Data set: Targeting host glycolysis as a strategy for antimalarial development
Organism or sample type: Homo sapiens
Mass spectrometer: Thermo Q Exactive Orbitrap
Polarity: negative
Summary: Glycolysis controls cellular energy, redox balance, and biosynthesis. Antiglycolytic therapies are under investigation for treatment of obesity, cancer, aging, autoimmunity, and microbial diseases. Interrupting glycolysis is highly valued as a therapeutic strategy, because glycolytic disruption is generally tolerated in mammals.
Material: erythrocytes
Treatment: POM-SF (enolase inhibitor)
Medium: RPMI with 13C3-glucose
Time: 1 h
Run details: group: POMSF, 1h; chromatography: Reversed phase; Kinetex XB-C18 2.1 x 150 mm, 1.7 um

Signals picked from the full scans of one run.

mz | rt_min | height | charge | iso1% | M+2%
135.030 | 1.42 | 9.5e4 | - | - | -
216.928 | 1.42 | 6.8e4 | - | - | -
214.048 | 1.42 | 6.0e4 | - | - | -
266.020 | 1.42 | 4.4e4 | - | - | -
241.017 | 1.42 | 4.3e4 | - | - | -
366.990 | 1.42 | 3.2e4 | - | - | -
284.986 | 1.42 | 3.1e4 | - | - | -
248.054 | 1.42 | 2.8e4 | - | - | -
358.940 | 1.42 | 2.8e4 | - | - | -
178.050 | 1.42 | 2.6e4 | - | - | -
142.065 | 1.42 | 2.5e4 | - | - | -
373.209 | 1.42 | 2.0e4 | - | - | -
314.980 | 1.42 | 1.9e4 | - | - | -
270.015 | 1.42 | 1.5e4 | - | - | -
130.086 | 1.43 | 6.1e6 | 1 | 6 | -
260.963 | 1.43 | 6.1e4 | - | - | -
250.046 | 1.43 | 5.8e4 | - | - | -
132.922 | 1.43 | 4.7e4 | - | - | -
276.936 | 1.43 | 4.3e4 | - | - | -
170.079 | 1.43 | 3.9e4 | - | - | -
258.083 | 1.43 | 3.9e4 | - | - | -
232.902 | 1.43 | 3.6e4 | - | - | -
305.069 | 1.43 | 3.5e4 | - | - | -
113.925 | 1.43 | 3.4e4 | - | - | -
100.932 | 1.43 | 2.8e4 | - | - | -
157.034 | 1.43 | 2.7e4 | - | - | -
96.971 | 1.43 | 1.8e4 | - | - | -
236.918 | 1.43 | 1.7e4 | - | - | -
553.664 | 1.43 | 1.7e4 | - | - | -
201.025 | 1.44 | 4.1e6 | 1 | 10 | 14
94.979 | 1.44 | 8.0e5 | - | - | -
159.014 | 1.44 | 3.2e5 | 1 | 4 | -
178.959 | 1.44 | 1.4e5 | 1 | 10 | 19
272.099 | 1.44 | 1.4e5 | 1 | 16 | -
160.934 | 1.44 | 8.3e4 | - | - | -
144.998 | 1.44 | 5.1e4 | - | - | -
176.935 | 1.44 | 3.2e4 | - | - | -
134.969 | 1.44 | 2.8e4 | - | - | -
154.914 | 1.44 | 2.6e4 | - | - | -
261.038 | 1.44 | 2.1e4 | - | - | -
220.970 | 1.44 | 2.1e4 | - | - | -
134.924 | 1.44 | 1.9e4 | - | - | -
262.032 | 1.44 | 1.9e4 | - | - | -
214.918 | 1.44 | 1.8e4 | - | - | -
384.995 | 1.44 | 1.5e4 | - | - | -
305.032 | 1.44 | 1.2e4 | - | - | -
187.009 | 1.46 | 6.7e5 | 1 | 3 | 15
238.981 | 1.46 | 1.0e5 | 1 | 15 | -
172.993 | 1.46 | 8.7e4 | - | - | -
259.022 | 1.46 | 5.2e4 | - | - | -
198.944 | 1.46 | 4.0e4 | - | - | -
611.144 | 1.46 | 2.5e4 | - | - | -
118.950 | 1.46 | 2.3e4 | - | - | -
379.103 | 1.46 | 1.5e4 | - | - | -
347.039 | 1.47 | 1.6e5 | 1 | 12 | -
85.039 | 1.47 | 1.0e5 | - | - | -
188.009 | 1.47 | 7.2e4 | - | - | -
343.037 | 1.47 | 5.1e4 | 1 | 21 | -
117.003 | 1.47 | 4.9e4 | - | - | -
160.014 | 1.47 | 4.3e4 | - | - | -
174.001 | 1.47 | 2.1e4 | - | - | -
160.060 | 1.47 | 2.0e4 | - | - | -
224.965 | 1.47 | 1.9e4 | - | - | -
188.971 | 1.47 | 1.9e4 | - | - | -
164.943 | 1.47 | 1.8e4 | - | - | -
150.947 | 1.47 | 1.6e4 | - | - | -
103.029 | 1.47 | 1.2e4 | - | - | -
267.065 | 1.47 | 1.0e4 | - | - | -
94.979 | 1.48 | 1.6e6 | 1 | 1 | 5
301.026 | 1.48 | 3.2e4 | - | - | -
118.977 | 1.48 | 1.7e4 | - | - | -
292.914 | 1.48 | 1.2e4 | - | - | -
258.940 | 1.48 | 9.4e3 | - | - | -
78.984 | 1.49 | 2.3e6 | 1 | 1 | 5
63.961 | 1.49 | 8.6e5 | - | - | -
206.981 | 1.49 | 2.4e4 | - | - | -
114.948 | 1.49 | 1.2e4 | - | - | -
178.910 | 1.51 | 1.7e5 | - | - | -
96.958 | 1.51 | 1.5e5 | - | - | -
220.997 | 1.51 | 7.8e4 | - | - | -
117.995 | 1.51 | 6.1e4 | - | - | -
236.992 | 1.51 | 6.0e4 | - | - | -
65.957 | 1.51 | 4.2e4 | - | - | -
80.964 | 1.51 | 3.6e4 | - | - | -
105.018 | 1.51 | 3.2e4 | - | - | -
359.014 | 1.51 | 3.1e4 | - | - | -
93.971 | 1.51 | 3.0e4 | - | - | -
119.975 | 1.51 | 2.2e4 | - | - | -
95.979 | 1.51 | 2.1e4 | - | - | -
95.951 | 1.51 | 2.0e4 | - | - | -
179.910 | 1.51 | 2.0e4 | - | - | -
109.990 | 1.51 | 1.9e4 | - | - | -
210.900 | 1.51 | 1.8e4 | - | - | -
125.961 | 1.51 | 1.7e4 | - | - | -
136.006 | 1.51 | 1.4e4 | - | - | -
214.905 | 1.51 | 1.4e4 | - | - | -
254.948 | 1.51 | 1.3e4 | - | - | -
303.000 | 1.51 | 1.1e4 | - | - | -
180.049 | 1.51 | 8.8e3 | - | - | -
346.055 | 1.52 | 8.1e4 | 1 | 12 | -
